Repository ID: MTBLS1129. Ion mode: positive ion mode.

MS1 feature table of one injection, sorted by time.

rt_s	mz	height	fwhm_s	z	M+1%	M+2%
53	249.152	4.6e3	8	-	-	-
54	322.076	6.6e3	5	-	-	-
54	360.024	5.4e3	6	-	-	-
54	189.523	5.0e3	6	-	-	-
55	203.030	7.8e3	2	-	-	-
55	344.057	7.1e3	5	-	-	-
55	202.038	6.0e3	4	-	-	-
55	330.999	5.4e3	4	-	-	-
55	180.517	5.1e3	5	-	-	-
55	173.029	1.2e4	4	-	-	-
55	247.048	1.0e4	3	-	-	-
55	272.960	9.4e3	3	-	-	-
55	240.975	7.0e3	4	-	-	-
55	205.997	5.3e3	3	-	-	-
55	187.052	3.7e3	3	-	-	-
55	166.017	3.5e3	2	-	-	-
55	207.015	3.5e3	3	-	-	-
55	366.213	3.4e3	4	2	44	-
55	205.065	1.3e4	4	-	-	-
55	86.097	1.2e4	3	1	6	-
55	132.102	1.1e4	3	1	9	-
57	236.999	3.5e3	4	-	-	-
57	218.151	7.5e3	26	-	-	-
57	187.057	4.4e3	3	-	-	-
57	255.010	3.5e3	4	-	-	-
58	236.073	2.2e4	10	-	-	-
58	257.975	4.8e3	4	-	-	-
58	220.023	4.7e3	8	-	-	-
58	236.995	3.6e3	3	-	-	-
58	339.074	3.9e3	4	1	16	-
58	121.064	3.8e3	3	-	-	-
59	130.049	8.6e3	3	-	-	-
59	174.151	4.8e3	2	-	-	-
60	301.144	6.8e3	2	-	-	-
60	234.062	6.5e3	3	-	-	-
60	300.009	6.5e3	4	-	-	-
60	347.148	6.5e3	3	1	27	-
60	319.153	5.1e3	3	-	-	-
60	399.111	3.9e3	3	-	-	-
61	275.090	5.7e3	4	-	-	-
